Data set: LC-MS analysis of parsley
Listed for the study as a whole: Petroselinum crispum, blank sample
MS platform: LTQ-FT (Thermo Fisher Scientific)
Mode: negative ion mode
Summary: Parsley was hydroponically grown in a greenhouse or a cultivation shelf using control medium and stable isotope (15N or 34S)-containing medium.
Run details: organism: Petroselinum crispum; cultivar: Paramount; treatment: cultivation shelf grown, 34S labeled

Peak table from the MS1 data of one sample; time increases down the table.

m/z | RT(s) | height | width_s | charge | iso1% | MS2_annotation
463.2185 | 2380 | 2.5e5 | 13 | 1 | 23 |
569.2086 | 2380 | 2.1e5 | 26 | 1 | 23 |
553.1926 | 2384 | 2.0e5 | 15 | 1 | 24 |
497.2236 | 2392 | 6.8e5 | 18 | 1 | 22 |
543.1356 | 2394 | 1.5e5 | 23 | 1 | 20 |
365.1815 | 2396 | 3.4e5 | 15 | 1 | 15 |
549.1825 | 2402 | 2.6e5 | 15 | 1 | 23 |
583.2027 | 2407 | 9.2e5 | 18 | 1 | 24 |
463.2186 | 2407 | 1.5e5 | 16 | 1 | 20 |
433.2080 | 2409 | 2.2e5 | 14 | 1 | 18 |
825.3763 | 2409 | 1.4e5 | 14 | 1 | 40 |
361.1502 | 2411 | 6.0e5 | 15 | 1 | 13 |
683.2765 | 2416 | 3.0e5 | 18 | 1 | 28 |
781.1459 | 2420 | 1.0e6 | 18 | 1 | 31 |
735.2715 | 2420 | 2.5e5 | 14 | 1 | 28 |
477.1616 | 2425 | 2.3e5 | 18 | 1 | 18 |
753.2823 | 2427 | 6.0e5 | 16 | 1 | 29 |
277.1293 | 2429 | 3.7e5 | 24 | 1 | 11 |
321.1192 | 2429 | 1.5e5 | 24 | - | - |
643.2448 | 2432 | 3.9e6 | 19 | 1 | 27 |
733.2198 | 2432 | 3.8e5 | 15 | 1 | 29 |
785.3455 | 2432 | 2.4e5 | 17 | 1 | 35 |
811.1939 | 2432 | 2.0e5 | 17 | 1 | 34 |
411.0934 | 2432 | 1.5e5 | 26 | 1 | 16 |
323.1348 | 2432 | 1.5e5 | 24 | 1 | 14 |
667.2819 | 2436 | 3.0e5 | 24 | 1 | 27 |
759.3296 | 2436 | 2.5e5 | 13 | 1 | 32 |
497.2242 | 2438 | 2.0e5 | 16 | 1 | 21 |
783.3297 | 2438 | 1.6e5 | 28 | 1 | 34 |
483.2086 | 2438 | 1.4e5 | 15 | 1 | 19 |
811.1564 | 2442 | 9.3e5 | 17 | 1 | 35 |
737.2874 | 2444 | 2.9e5 | 13 | 1 | 30 |
461.1661 | 2449 | 1.1e6 | 15 | 1 | 16 |
415.1608 | 2451 | 2.9e5 | 15 | 1 | 16 |
499.2395 | 2459 | 5.2e5 | 20 | 1 | 21 |
507.2082 | 2461 | 5.5e5 | 16 | 1 | 23 |
893.4232 | 2461 | 1.4e5 | 12 | 1 | 35 |
901.3921 | 2463 | 1.4e5 | 13 | 1 | 35 |
439.1817 | 2465 | 1.2e6 | 16 | 1 | 16 |
785.3448 | 2465 | 1.9e5 | 12 | 1 | 35 |
879.3710 | 2465 | 1.8e5 | 11 | 1 | 35 |
511.1458 | 2465 | 1.6e5 | 18 | 1 | 23 |
391.1609 | 2467 | 3.7e5 | 18 | 1 | 15 |
371.0983 | 2478 | 1.3e5 | 19 | 1 | 18 |
523.2187 | 2480 | 1.5e5 | 15 | 1 | 28 | C26H35O11-
597.2398 | 2482 | 3.0e5 | 12 | 1 | 25 |
569.2239 | 2482 | 2.1e5 | 15 | 1 | 24 |
509.2238 | 2490 | 5.4e5 | 13 | 1 | 19 |
511.2396 | 2490 | 2.1e5 | 25 | 1 | 23 |
609.1460 | 2490 | 2.0e5 | 11 | 1 | 26 |
485.2240 | 2490 | 2.0e5 | 14 | 1 | 18 |
789.3192 | 2495 | 4.2e5 | 12 | 1 | 35 |
691.1524 | 2499 | 2.0e5 | 15 | 1 | 37 |
659.2201 | 2499 | 1.3e5 | 19 | 1 | 38 |
523.2039 | 2502 | 3.4e5 | 17 | 1 | 24 |
749.2303 | 2504 | 1.5e6 | 13 | 1 | 35 |
849.3049 | 2504 | 7.0e5 | 13 | 1 | 38 |
785.2889 | 2506 | 6.7e5 | 13 | 1 | 36 |
779.3356 | 2508 | 9.9e5 | 13 | 1 | 36 |
651.1923 | 2511 | 3.3e7 | 21 | 1 | 32 |
325.0927 | 2511 | 8.1e6 | 25 | - | - |
787.3046 | 2513 | 3.3e5 | 31 | 1 | 37 |
743.2771 | 2515 | 2.1e6 | 19 | 1 | 36 |
597.1833 | 2515 | 1.2e6 | 17 | 1 | 26 |
923.2845 | 2515 | 1.1e6 | 15 | 1 | 41 |
915.2804 | 2515 | 1.6e5 | 17 | 1 | 51 |
797.2890 | 2517 | 4.3e5 | 18 | 1 | 35 |
741.2623 | 2517 | 2.4e5 | 27 | 1 | 42 |
799.3053 | 2517 | 2.3e5 | 18 | 1 | 38 |
721.2936 | 2517 | 1.8e5 | 21 | 1 | 37 |
751.3046 | 2517 | 1.3e5 | 14 | 1 | 38 |
737.1938 | 2521 | 1.0e6 | 12 | 1 | 30 |
780.2727 | 2521 | 4.6e5 | 12 | 1 | 35 |
663.1932 | 2523 | 2.5e5 | 16 | 1 | 27 |
697.2351 | 2525 | 1.6e5 | 13 | 1 | 30 |
411.0933 | 2527 | 4.2e5 | 30 | 1 | 17 |
367.1035 | 2527 | 1.5e5 | 33 | 1 | 20 |
500.1778 | 2527 | 1.3e5 | 13 | 1 | 21 |
607.1306 | 2530 | 1.6e5 | 14 | 1 | 24 |
371.1347 | 2532 | 1.4e5 | 14 | 1 | 18 |
935.2469 | 2532 | 1.3e5 | 12 | 1 | 48 |
509.2241 | 2533 | 1.3e5 | 18 | 1 | 25 |
609.1454 | 2537 | 1.3e6 | 12 | 1 | 24 |
549.2550 | 2537 | 9.4e5 | 13 | 1 | 22 |
511.2394 | 2546 | 6.3e5 | 17 | 1 | 19 |
547.2392 | 2552 | 8.8e5 | 15 | 1 | 25 |
507.2081 | 2552 | 7.0e5 | 25 | 1 | 21 |
587.1980 | 2564 | 3.2e5 | 17 | 1 | 26 |
579.1357 | 2567 | 1.3e5 | 15 | 1 | 28 |
589.1765 | 2569 | 1.5e6 | 18 | 1 | 21 |
1109.3734 | 2573 | 1.4e5 | 12 | 1 | 55 |
549.2555 | 2575 | 3.3e5 | 14 | 1 | 22 |
565.1920 | 2577 | 2.7e6 | 15 | 1 | 25 |
469.1351 | 2577 | 3.2e5 | 26 | 1 | 19 |
734.2291 | 2584 | 1.1e6 | 13 | 1 | 31 |
688.2239 | 2584 | 4.8e5 | 13 | 1 | 27 |
567.2082 | 2584 | 1.4e5 | 17 | 1 | 25 |
643.2240 | 2588 | 1.6e5 | 15 | 1 | 28 |
732.2139 | 2590 | 2.4e5 | 12 | 1 | 29 |
547.2397 | 2612 | 4.7e5 | 16 | 1 | 24 |
711.2138 | 2612 | 3.9e5 | 20 | 1 | 31 |
857.3452 | 2614 | 2.1e5 | 13 | 1 | 36 |
497.1665 | 2616 | 1.6e5 | 18 | 1 | 24 |
349.1127 | 2618 | 1.6e5 | 22 | 1 | 16 |
732.2139 | 2627 | 3.7e5 | 13 | 1 | 33 |
417.2130 | 2634 | 2.3e5 | 15 | 1 | 20 |
569.2451 | 2644 | 1.6e5 | 15 | 1 | 28 |
453.1978 | 2649 | 1.6e5 | 15 | 1 | 19 |
675.1765 | 2651 | 1.6e6 | 21 | 1 | 27 |
419.1923 | 2651 | 1.9e5 | 15 | 1 | 16 |
533.1876 | 2657 | 2.5e5 | 14 | 1 | 24 |
463.1822 | 2659 | 2.5e5 | 13 | 1 | 17 |
680.1453 | 2659 | 1.4e5 | 19 | 1 | 29 |
509.2238 | 2663 | 5.7e5 | 15 | 1 | 19 |
549.2548 | 2667 | 1.5e6 | 13 | 1 | 25 |
785.1933 | 2668 | 3.6e5 | 16 | 1 | 35 |
503.2498 | 2668 | 2.2e5 | 13 | 1 | 26 |
503.1771 | 2672 | 2.3e5 | 16 | 1 | 21 |
811.1933 | 2677 | 2.5e5 | 16 | 1 | 36 |
441.1973 | 2679 | 1.2e6 | 12 | 1 | 16 |
395.1921 | 2679 | 4.2e5 | 14 | 1 | 15 |
827.3549 | 2682 | 2.2e5 | 12 | 1 | 36 |
807.2933 | 2684 | 2.4e5 | 10 | 1 | 35 |
387.1662 | 2686 | 1.9e5 | 16 | 1 | 20 |
433.1718 | 2688 | 2.8e5 | 19 | 1 | 18 |
863.3190 | 2688 | 2.1e5 | 14 | 1 | 37 |
781.2308 | 2688 | 1.3e5 | 16 | 1 | 45 |
843.1998 | 2688 | 1.3e5 | 10 | 1 | 36 |
693.1312 | 2690 | 3.7e5 | 17 | 1 | 32 |
368.1069 | 2690 | 2.4e5 | 9 | 1 | 8 |
913.2627 | 2690 | 1.6e5 | 10 | 1 | 35 |
843.2557 | 2693 | 3.9e6 | 13 | 1 | 38 |
1105.2347 | 2693 | 2.1e5 | 15 | 1 | 47 |
1227.3110 | 2693 | 1.5e5 | 25 | 1 | 65 |
927.2788 | 2693 | 1.5e5 | 15 | 1 | 44 |
823.1936 | 2695 | 1.4e7 | 21 | 1 | 40 |
411.0931 | 2695 | 3.9e6 | 25 | - | - |
367.1035 | 2697 | 1.8e6 | 29 | 1 | 14 |
901.2987 | 2697 | 1.0e6 | 29 | 1 | 40 |
1117.2934 | 2699 | 1.7e5 | 16 | 1 | 50 |
705.1898 | 2699 | 1.6e5 | 22 | 1 | 31 |
1175.3357 | 2703 | 1.5e5 | 14 | 1 | 49 |
881.2350 | 2705 | 1.7e7 | 20 | 1 | 42 |
469.1349 | 2705 | 7.7e6 | 23 | 1 | 19 |
939.2772 | 2707 | 8.3e6 | 18 | 1 | 44 |
829.2786 | 2707 | 1.3e5 | 27 | 1 | 40 |
1077.2395 | 2711 | 3.0e5 | 14 | 1 | 48 |
1135.2827 | 2711 | 2.9e5 | 12 | 1 | 53 |
665.1365 | 2713 | 5.2e5 | 14 | 1 | 33 |
695.1472 | 2713 | 1.5e5 | 10 | 1 | 25 |
975.2421 | 2717 | 1.4e6 | 13 | 1 | 43 |
1033.2834 | 2717 | 1.3e6 | 11 | 1 | 44 |
1229.2874 | 2717 | 1.4e5 | 9 | 1 | 63 |
995.3045 | 2719 | 9.7e5 | 13 | 1 | 44 |
769.6927 | 2719 | 1.8e5 | 17 | 1 | 17 |
798.2127 | 2719 | 1.3e5 | 6 | 2 | 64 |
1051.2674 | 2721 | 1.9e5 | 13 | 2 | 97 |
1128.7923 | 2724 | 3.9e5 | 33 | - | - |
899.2833 | 2726 | 3.5e5 | 15 | 1 | 49 |
769.1907 | 2726 | 2.5e5 | 15 | 1 | 31 |
981.3270 | 2726 | 1.7e5 | 19 | 1 | 47 |
697.1619 | 2728 | 2.6e5 | 28 | - | - |
1127.2855 | 2730 | 3.8e6 | 28 | 1 | 52 |
1173.2900 | 2730 | 2.5e6 | 19 | 1 | 50 |
1169.3328 | 2730 | 1.7e5 | 17 | 1 | 60 |
599.1176 | 2730 | 1.3e5 | 19 | 1 | 41 |
563.1400 | 2732 | 3.9e6 | 39 | - | - |
626.1357 | 2732 | 5.2e5 | 19 | 1 | 25 |
1409.8660 | 2732 | 5.1e5 | 26 | - | - |
859.2302 | 2732 | 3.5e5 | 17 | 1 | 43 |
565.1462 | 2732 | 1.3e5 | 39 | - | - |
1017.3466 | 2736 | 2.0e5 | 15 | 1 | 48 |
1029.3470 | 2736 | 1.9e5 | 15 | 1 | 50 |
845.2150 | 2738 | 1.6e6 | 33 | 2 | 85 |
1127.7886 | 2738 | 1.2e6 | 33 | - | - |
1409.3649 | 2738 | 3.1e5 | 26 | 1 | 131 |
979.3110 | 2738 | 3.0e5 | 22 | 1 | 55 |
1410.8696 | 2738 | 2.1e5 | 26 | - | - |
609.1450 | 2743 | 6.3e6 | 41 | 1 | 23 |
564.1438 | 2743 | 9.6e5 | 39 | - | - |
868.2169 | 2743 | 2.0e5 | 31 | 2 | 84 |
991.2731 | 2746 | 1.6e6 | 20 | 1 | 47 |
855.2570 | 2750 | 1.9e5 | 16 | 1 | 42 |
383.1347 | 2750 | 1.8e5 | 20 | 1 | 16 |
429.1403 | 2750 | 1.6e5 | 20 | 1 | 22 |
1161.3320 | 2752 | 2.8e5 | 13 | 1 | 58 |
597.1825 | 2754 | 6.1e5 | 13 | 1 | 24 |
655.2453 | 2757 | 1.7e5 | 17 | 1 | 27 |
469.1353 | 2759 | 1.4e5 | 23 | 1 | 20 |
693.2773 | 2764 | 3.2e5 | 21 | 1 | 33 |
1157.3028 | 2764 | 2.6e5 | 21 | 1 | 69 |
1203.3067 | 2764 | 2.2e5 | 19 | 1 | 59 |
929.2943 | 2767 | 1.7e5 | 15 | 1 | 44 |
1041.2543 | 2767 | 1.5e5 | 13 | 1 | 57 |
1233.3140 | 2769 | 2.2e6 | 13 | 1 | 54 |
1187.3131 | 2769 | 5.9e5 | 13 | 1 | 54 |
963.2790 | 2771 | 2.1e5 | 16 | 1 | 48 |
489.1978 | 2780 | 1.6e5 | 12 | 1 | 22 |
843.4241 | 2783 | 1.7e5 | 17 | 1 | 44 |
921.1944 | 2792 | 3.4e5 | 18 | 1 | 45 |
